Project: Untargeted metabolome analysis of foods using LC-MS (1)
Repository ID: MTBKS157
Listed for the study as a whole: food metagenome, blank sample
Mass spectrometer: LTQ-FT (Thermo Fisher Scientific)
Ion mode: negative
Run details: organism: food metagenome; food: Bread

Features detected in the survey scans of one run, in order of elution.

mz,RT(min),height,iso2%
843.105,61.89,6.8e4,-
229.145,61.89,6.6e4,-
690.587,61.89,6.5e4,-
613.858,61.89,6.4e4,-
562.956,61.89,5.8e4,-
750.211,61.89,5.7e4,-
964.837,61.89,5.6e4,-
614.745,61.89,5.6e4,-
517.720,61.89,5.1e4,-
962.255,61.89,5.0e4,-
519.215,61.89,4.8e4,-
967.432,61.89,4.8e4,-
1124.127,61.89,4.7e4,-
789.239,61.89,4.7e4,-
562.076,61.89,4.6e4,-
329.233,61.92,2.5e7,1
659.473,61.92,1.3e7,8
681.456,61.92,1.9e5,8
1027.663,61.92,9.8e4,26
211.134,61.92,8.8e4,-
712.386,61.92,7.9e4,27
612.650,61.92,5.4e4,-
1044.639,61.92,5.4e4,37
613.847,61.92,4.8e4,-
329.229,61.95,1.9e5,-
683.432,61.95,6.2e4,-
365.210,61.95,4.8e4,27
1031.803,61.98,5.0e4,18
1043.636,62.02,7.8e4,-
613.837,62.02,5.1e4,-
739.375,63.13,6.3e4,6
327.218,63.77,8.1e4,1
329.233,66.20,8.7e4,1
580.325,66.49,2.6e5,3
327.218,66.88,7.1e4,-
329.233,67.19,1.9e6,1
659.474,67.19,8.1e4,6
556.326,67.43,8.9e4,3
580.325,67.57,1.6e5,-
596.320,68.24,9.4e4,4
556.325,68.33,6.5e5,3
496.305,68.33,4.9e4,3
329.233,68.41,1.3e5,1
582.341,68.72,3.8e5,3
596.321,69.09,6.6e4,3
577.323,69.38,6.0e4,4
309.207,71.39,5.3e4,-
309.207,71.53,8.4e4,1
580.326,71.58,5.2e4,3
721.365,71.63,2.3e5,7
675.360,71.63,6.8e4,6
711.337,71.63,4.8e4,23
636.316,71.86,8.0e4,4
800.384,71.99,2.4e5,9
329.233,72.04,1.2e5,1
580.326,72.54,9.8e4,3
251.071,72.76,3.8e5,-
628.014,72.93,9.2e4,64
844.116,72.93,5.5e4,29
721.363,72.97,7.2e5,6
711.336,72.97,6.9e4,27
675.359,73.01,1.8e5,7
251.071,73.05,3.5e6,1
503.150,73.05,6.0e4,5
251.071,73.16,3.5e6,-
251.071,73.52,5.8e5,-
311.223,74.18,2.7e5,1
474.262,74.22,3.0e5,2
424.247,74.75,5.8e4,-
638.331,74.84,1.6e5,4
776.384,74.93,7.8e4,6
293.212,75.19,6.5e4,1
474.262,75.53,2.0e6,2
949.532,75.53,3.2e5,12
1152.650,75.74,1.3e5,19
723.380,75.86,2.6e6,10
677.376,75.86,7.5e5,8
713.353,75.86,3.4e5,30
638.330,76.23,1.3e6,6
313.239,76.97,5.1e4,-
747.566,77.01,3.7e5,7
313.239,77.15,1.4e5,1
991.626,77.26,8.7e4,17
723.363,77.31,8.1e4,13
450.264,77.31,6.7e4,-
989.611,77.31,6.7e4,-
723.380,77.35,8.4e6,10
677.376,77.35,2.2e6,8
713.353,77.35,6.6e5,32
397.136,77.35,1.4e5,-
740.374,77.35,1.1e5,7
1128.654,77.35,6.0e4,20
767.410,77.35,5.8e4,12
1401.771,77.39,2.2e5,27
777.303,77.39,6.8e4,-
750.529,77.69,4.1e5,-
512.300,77.78,9.4e4,2
488.279,77.78,5.0e4,-
780.539,77.94,5.2e4,9
313.238,77.98,1.3e6,1
1015.808,77.98,8.6e4,16
1018.771,77.98,8.5e4,18
614.331,78.07,4.7e4,4
524.300,78.53,1.7e5,-
311.223,78.57,2.2e5,-
828.540,78.57,1.3e5,5
502.294,78.65,1.5e5,2
552.287,78.65,9.1e4,26
562.315,78.69,1.7e6,4
1079.635,78.69,6.6e4,19
314.242,78.73,6.0e4,-
313.238,78.77,3.9e5,1
830.555,78.77,2.0e5,10
993.596,79.03,1.4e5,12
699.382,79.03,1.1e5,6
1181.813,79.14,5.7e4,22
1178.850,79.14,5.3e4,29
476.278,79.18,3.1e6,2
953.564,79.18,7.2e5,13
279.233,79.18,1.9e5,2
776.545,79.46,1.0e5,-
786.529,79.50,1.6e5,-
800.546,79.58,4.7e4,8
614.331,79.84,3.6e5,3
452.279,79.84,9.4e4,2
512.299,79.87,7.3e5,2
311.223,79.91,3.0e5,1
778.524,79.91,1.0e5,7
1029.621,80.06,1.3e5,16
828.540,80.10,3.8e5,9
552.287,80.21,2.3e5,30
1079.634,80.25,2.0e6,20
1069.607,80.25,9.3e4,30
606.343,80.28,4.6e4,-
562.314,80.31,7.9e6,5
502.294,80.31,6.5e5,3
559.313,80.34,4.8e4,-
993.595,80.52,2.7e6,17
990.594,80.52,6.0e4,13
576.204,80.56,6.4e4,-
1053.491,80.56,5.2e4,15
1470.886,80.63,1.0e5,38
279.233,80.67,2.7e5,-
476.278,80.70,9.9e6,2
953.564,80.70,6.1e6,15
1430.852,80.77,4.2e5,30
279.233,80.80,2.8e5,-
1130.662,80.88,7.3e5,17
1181.813,80.88,7.5e4,26
1178.850,80.88,6.6e4,29
699.381,80.95,5.9e5,5
653.376,80.95,2.3e5,5
689.353,80.99,5.3e4,25
315.254,81.25,2.2e5,-
725.397,81.38,8.0e4,6
550.315,81.46,1.2e5,-
559.313,81.63,3.9e5,4
513.307,81.63,9.0e4,2
549.284,81.63,8.0e4,31
490.294,81.98,1.2e5,2
640.347,82.17,6.9e4,4
750.529,82.30,4.6e5,10
747.566,82.30,3.4e5,-
311.223,82.64,4.2e5,1
293.212,82.93,8.1e4,1
679.391,83.06,1.3e5,6
715.369,83.06,6.3e4,23
725.397,83.11,3.7e5,7
315.254,83.19,5.9e4,-
452.278,83.43,7.4e5,1
905.565,83.47,6.2e4,10
943.581,83.55,1.0e5,-
981.598,83.59,5.0e4,-
490.294,83.64,8.2e5,2
311.223,83.96,5.1e4,-
490.130,84.09,5.9e4,103
311.223,84.13,6.7e4,-
776.545,84.18,1.5e5,-
800.545,84.18,5.8e4,-
859.535,84.22,6.5e4,-
538.315,84.61,4.8e5,-
478.294,84.61,6.2e4,2
826.561,85.00,6.9e4,-
526.316,85.00,5.2e4,-
786.529,85.05,2.6e5,-
968.609,85.46,7.3e5,15
905.566,85.46,4.7e5,10
515.323,85.46,1.3e5,2
551.300,85.46,1.1e5,29
255.233,85.46,6.5e4,-
452.278,85.49,3.0e6,1
561.328,85.49,8.1e5,4
971.612,85.60,1.4e6,14
1080.662,85.60,3.3e5,16
564.330,85.96,9.0e6,5
1073.640,85.96,1.3e5,-
1083.666,86.00,2.9e6,20
504.310,86.00,7.4e5,2
554.303,86.14,2.5e5,29
478.295,86.18,6.4e4,-
1080.664,86.67,5.2e5,18
279.233,86.67,2.0e5,-
1070.636,86.67,5.9e4,26
551.300,86.74,6.3e5,31
561.328,86.78,3.9e6,6
279.233,86.78,2.4e5,2
1077.661,86.78,2.0e5,18
515.323,86.82,9.4e5,3
529.303,86.82,5.2e4,-
1067.633,86.82,4.6e4,31
1020.642,86.90,3.7e5,16
520.269,86.90,7.5e4,-
295.228,87.01,3.0e5,-
811.558,87.04,2.4e5,12
295.228,87.34,1.8e6,1
997.797,87.34,7.7e4,16
296.231,87.38,2.7e5,-
1000.760,87.38,1.6e5,17
277.217,87.38,7.8e4,-
591.463,87.38,7.7e4,7
1026.775,87.38,5.9e4,20
786.529,87.42,2.6e5,7
490.130,87.46,6.1e4,101
776.545,87.53,1.7e5,8
373.223,87.53,5.4e4,-
814.561,87.64,6.9e5,12
526.316,87.64,1.1e5,4
892.559,87.67,7.3e4,11
554.303,87.75,2.5e5,-
1333.901,87.75,1.6e5,30
1045.654,87.86,5.3e4,15
997.633,88.05,6.7e4,16
564.317,88.05,5.7e4,-
564.343,88.12,5.0e4,6
567.341,88.15,7.0e4,-
478.295,88.22,1.9e5,2
564.330,88.26,1.4e7,5
504.311,88.26,1.2e6,-
1083.621,88.26,1.7e5,-
1334.909,88.37,8.7e4,13
1083.600,88.41,6.8e4,21
1084.625,88.41,5.4e4,-
814.564,88.44,1.6e5,10
1084.669,88.48,4.6e6,9
1333.906,88.51,1.3e5,-
1083.665,88.62,7.7e6,-
505.314,88.62,3.3e5,-
1087.681,88.62,5.8e4,-
564.308,88.62,5.0e4,-
1075.639,89.02,4.9e4,-
1073.641,89.13,1.6e5,-
556.301,89.24,7.0e4,-
1035.613,90.41,7.8e4,17
293.212,90.50,6.3e4,-
812.545,90.50,5.3e4,-
748.570,90.50,5.3e4,-
826.561,90.85,8.9e4,-
750.530,90.89,2.2e5,9
747.567,90.89,1.2e5,-
859.535,90.89,5.4e4,-
527.300,91.34,6.1e4,25
491.323,91.34,6.0e4,2
537.328,91.38,1.8e5,2
563.344,91.83,7.4e4,3
787.533,92.46,1.4e5,-
776.545,92.46,1.4e5,9
786.529,92.65,3.1e5,-
552.331,92.83,5.0e4,-
563.344,93.29,2.2e5,3
553.315,93.29,8.5e4,30
517.339,93.29,5.6e4,3
490.130,94.40,6.1e4,93
686.477,94.83,1.1e5,-
401.255,95.62,2.0e5,1
803.517,95.62,4.7e4,11
777.392,96.05,4.6e4,7
677.376,96.72,1.2e5,7
603.339,97.93,1.0e5,4
863.530,98.94,6.8e4,24
873.559,98.94,5.9e4,10
603.339,99.23,1.9e5,5
503.323,99.56,1.3e5,2
1017.602,99.84,5.6e4,14
429.286,99.98,5.9e4,-
529.302,100.02,6.0e5,-
1024.635,100.02,1.5e5,-
761.325,100.02,1.2e5,8
845.521,100.23,5.0e4,-
271.228,100.27,9.7e4,-
540.331,100.31,7.3e5,2
539.300,100.31,3.9e5,30
549.329,100.31,1.4e5,3
480.310,100.31,8.9e4,2
1035.665,100.31,5.8e4,14
532.300,100.34,1.1e5,-
271.228,100.38,1.9e5,-
766.562,100.38,5.3e4,8
443.243,100.42,4.8e4,35
1024.636,100.62,3.1e5,24
565.280,100.62,4.7e4,25
529.301,100.65,3.8e6,5
1059.613,100.65,6.1e5,22
1081.595,100.65,6.2e4,23
378.302,100.81,1.6e5,-
959.599,100.81,4.6e4,-
960.599,100.85,9.0e4,20
808.598,100.85,6.4e4,-
859.580,100.89,2.3e6,15
429.286,100.89,2.3e6,2
924.621,100.89,5.6e5,14
465.263,100.89,3.0e5,31
837.562,100.89,1.3e5,6
1354.921,100.89,8.2e4,25
881.564,100.89,7.4e4,11
1009.589,101.05,1.6e5,33
1019.618,101.05,1.4e5,14
761.325,101.09,2.3e5,8
545.298,101.09,1.1e5,4
1007.574,101.17,1.1e5,-
1017.604,101.17,9.0e4,-
805.426,101.21,8.2e4,10
705.410,101.21,5.3e4,7
1401.905,101.30,5.2e4,-
924.625,101.34,6.7e5,15
1354.929,101.34,7.3e4,35
747.351,101.38,2.0e5,7
429.286,101.42,7.2e6,-
431.295,101.42,1.7e5,-
1403.921,101.42,1.1e5,28
859.616,101.42,5.0e4,20
859.580,101.45,1.8e7,14
465.264,101.45,3.4e5,30
881.568,101.45,1.7e5,11
856.603,101.49,2.0e5,16
426.303,101.49,8.0e4,-
837.565,101.53,2.5e5,10
609.353,101.57,5.6e4,-
1009.591,101.65,9.7e4,32
1007.575,101.69,7.7e4,-
989.565,101.73,8.1e4,25
999.593,101.73,6.0e4,13
655.348,101.73,4.6e4,26
530.303,101.77,1.5e5,29
392.317,101.81,2.4e5,2
455.302,101.85,2.1e5,2
705.408,101.90,2.3e5,8
545.297,101.98,5.6e5,3
425.255,101.98,1.1e5,-
747.347,101.98,6.9e4,-
1040.633,101.98,4.7e4,12
1009.590,102.06,6.9e4,31
443.243,102.11,8.9e4,38
731.388,102.11,7.3e4,6
540.331,102.27,2.4e5,2
1017.603,102.27,5.8e4,-
631.370,102.31,3.3e5,5
591.464,102.31,1.4e5,5
455.302,102.31,5.1e4,33
299.259,102.35,1.7e5,1
453.271,102.35,1.1e5,5
407.266,102.35,9.4e4,5
531.318,102.39,6.1e4,-
999.592,102.48,1.6e5,14
453.266,102.52,5.2e4,-
530.303,102.56,7.3e4,-
987.549,102.61,9.5e4,-
997.577,102.61,8.1e4,-
789.356,102.70,9.5e5,11
989.564,102.70,1.6e5,36
747.347,102.70,1.1e5,8
631.371,102.87,4.7e5,6
641.369,102.87,1.4e5,33
651.398,102.87,5.8e4,4
591.464,102.95,1.5e5,5
557.333,103.03,2.9e6,6
1115.679,103.03,1.5e5,20
457.318,103.03,1.0e5,-
579.316,103.03,9.5e4,4
1137.662,103.03,7.3e4,19
443.302,103.07,6.1e4,-
587.309,103.24,2.3e5,-
845.522,103.24,8.2e4,20
467.266,103.24,6.1e4,-
443.243,103.28,1.8e5,40
677.552,103.28,5.6e4,29
531.319,103.32,2.4e5,3
531.355,103.41,2.9e5,3
567.332,103.41,1.4e5,29
715.458,103.41,7.8e4,26
1007.575,103.45,3.0e5,44
1017.605,103.45,1.6e5,16
593.312,103.61,6.5e4,25
557.333,103.66,3.9e6,6
1115.678,103.66,5.3e5,23
457.318,103.66,2.3e5,2
1145.654,103.66,1.3e5,19
1137.661,103.66,9.3e4,19
579.317,103.66,6.8e4,6
789.358,103.70,4.2e5,10
587.309,103.70,6.8e4,-
